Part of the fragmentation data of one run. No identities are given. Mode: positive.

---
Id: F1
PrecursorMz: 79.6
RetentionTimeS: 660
ions:
- [46.8, 41]
- [47.8, 164]
- [49.8, 108]
- [63.7, 73]
- [64.7, 999]
- [65.7, 34]
- [79.6, 32]

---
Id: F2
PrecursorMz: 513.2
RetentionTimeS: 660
ions:
- [70.7, 537]
- [86.6, 68]
- [130.2, 999]
- [131.2, 144]
- [158.1, 155]
- [226.9, 437]
- [227.9, 115]
- [228.9, 233]
- [229.9, 44]
- [254.9, 699]
- [255.9, 67]
- [255.9, 50]
- [282.9, 239]
- [380.5, 85]

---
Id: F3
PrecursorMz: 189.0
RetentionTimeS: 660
ions:
- [90.5, 160]
- [91.5, 268]
- [92.5, 126]
- [92.5, 136]
- [115.3, 113]
- [117.3, 158]
- [118.3, 172]
- [143.1, 109]
- [143.2, 239]
- [144.2, 154]
- [154.1, 109]
- [169.0, 223]
- [171.0, 537]
- [189.0, 999]

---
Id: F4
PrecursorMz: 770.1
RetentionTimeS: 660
ions:
- [70.7, 822]
- [84.6, 134]
- [86.6, 125]
- [136.2, 290]
- [147.1, 360]
- [169.1, 139]
- [183.0, 232]
- [216.9, 246]
- [228.9, 244]
- [229.9, 210]
- [243.9, 999]
- [244.9, 168]
- [286.0, 134]
- [770.1, 177]

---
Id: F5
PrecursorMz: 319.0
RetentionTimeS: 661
ions:
- [81.6, 376]
- [81.6, 209]
- [83.6, 156]
- [91.5, 194]
- [108.4, 684]
- [118.3, 292]
- [131.2, 156]
- [146.1, 369]
- [160.0, 152]
- [189.9, 175]
- [230.9, 687]
- [276.9, 999]
- [277.9, 152]
- [319.0, 616]

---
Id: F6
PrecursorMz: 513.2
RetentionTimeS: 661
ions:
- [70.7, 508]
- [116.3, 60]
- [130.2, 913]
- [131.2, 67]
- [158.1, 40]
- [183.0, 35]
- [208.9, 32]
- [226.9, 488]
- [227.9, 54]
- [228.9, 241]
- [254.9, 999]
- [255.9, 182]
- [282.9, 255]
- [283.9, 45]

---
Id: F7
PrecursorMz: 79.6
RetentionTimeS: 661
ions:
- [47.8, 166]
- [61.8, 80]
- [62.7, 31]
- [63.7, 92]
- [64.7, 999]
- [79.6, 257]

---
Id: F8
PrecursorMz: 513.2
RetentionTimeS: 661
ions:
- [70.7, 266]
- [130.2, 681]
- [131.2, 55]
- [158.1, 46]
- [226.9, 480]
- [227.9, 67]
- [228.9, 190]
- [254.9, 999]
- [255.9, 177]
- [282.9, 265]
- [283.9, 32]

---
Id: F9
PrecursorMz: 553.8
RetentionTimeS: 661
ions:
- [70.7, 299]
- [86.6, 74]
- [116.3, 57]
- [120.3, 62]
- [155.1, 66]
- [228.9, 62]
- [250.9, 123]
- [307.0, 84]
- [420.8, 59]
- [439.1, 89]
- [507.1, 105]
- [535.5, 353]
- [536.5, 77]
- [553.8, 999]

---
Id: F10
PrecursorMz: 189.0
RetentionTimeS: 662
ions:
- [63.7, 62]
- [65.7, 56]
- [91.5, 196]
- [116.3, 88]
- [117.3, 62]
- [118.3, 324]
- [130.2, 65]
- [131.1, 59]
- [142.2, 81]
- [145.1, 62]
- [169.0, 86]
- [171.0, 141]
- [172.0, 86]
- [189.0, 999]

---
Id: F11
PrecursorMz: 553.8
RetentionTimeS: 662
ions:
- [70.7, 175]
- [71.7, 47]
- [86.6, 93]
- [250.9, 124]
- [251.9, 42]
- [254.9, 38]
- [323.0, 80]
- [420.8, 78]
- [421.9, 51]
- [439.1, 178]
- [440.1, 48]
- [535.5, 280]
- [536.5, 102]
- [553.8, 999]

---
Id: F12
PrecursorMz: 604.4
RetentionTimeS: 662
ions:
- [70.7, 999]
- [72.7, 129]
- [86.6, 125]
- [110.4, 620]
- [127.3, 217]
- [141.2, 117]
- [155.1, 355]
- [228.9, 845]
- [229.9, 261]
- [248.9, 90]
- [283.9, 195]
- [459.9, 90]
- [462.5, 148]
- [523.4, 94]

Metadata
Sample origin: Pseudomonas aeruginosa
Mass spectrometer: timsTOF Pro
Run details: time: grown to OD600 about 2; strain: isolate MHH16050; method: reversed-phase C18 LC-MS, ESI positive, timsTOF Pro; extract: methanol; material: bacterial cell pellet; medium: LB medium
Title: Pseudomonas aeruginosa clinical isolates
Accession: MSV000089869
